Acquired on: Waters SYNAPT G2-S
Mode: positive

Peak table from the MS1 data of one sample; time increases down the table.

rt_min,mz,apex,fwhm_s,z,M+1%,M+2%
0.81,443.722,8.0e2,5,-,-,-
0.81,218.138,5.1e2,7,-,-,-
0.84,261.094,8.1e3,6,-,-,-
0.84,456.153,6.7e3,5,-,-,-
0.84,304.150,5.6e3,5,-,-,-
0.84,474.164,5.6e3,5,-,-,-
0.84,420.197,4.8e3,4,-,-,-
0.84,217.119,4.7e3,6,-,-,-
0.84,162.056,4.6e3,5,-,-,-
0.84,208.061,4.6e3,5,-,-,-
0.84,166.049,4.0e3,5,-,-,-
0.84,273.144,3.9e3,5,-,-,-
0.84,184.060,3.2e3,7,-,-,-
0.84,617.241,2.5e3,5,-,-,-
0.84,253.082,2.4e3,5,-,-,-
0.84,243.098,2.2e3,10,-,-,-
0.84,189.123,2.1e3,8,-,-,-
0.84,199.108,2.0e3,6,-,-,-
0.84,275.160,2.0e3,6,-,-,-
0.84,288.118,1.7e3,11,-,-,-
0.84,238.072,1.6e3,14,-,-,-
0.84,220.062,1.6e3,6,-,-,-
0.84,204.087,1.5e3,5,-,-,-
0.84,190.052,1.4e3,12,-,-,-
0.84,295.128,1.2e3,4,-,-,-
0.84,227.067,1.1e3,4,-,-,-
0.84,428.200,1.0e3,6,-,-,-
0.84,212.092,1.0e3,6,-,-,-
0.84,326.091,7.0e2,7,-,-,-
0.84,243.135,6.8e2,8,-,-,-
0.84,252.094,6.2e2,7,-,-,-
0.84,308.079,5.8e2,8,-,-,-
0.84,270.097,4.6e2,9,-,-,-
0.86,213.123,8.5e3,9,-,-,-
0.86,399.069,8.2e3,5,1,19,-
0.86,256.082,7.0e3,6,-,-,-
0.86,383.095,5.8e3,5,-,-,-
0.86,167.071,5.7e3,5,-,-,-
0.86,200.038,5.5e3,5,-,-,-
0.86,245.150,5.2e3,5,-,-,-
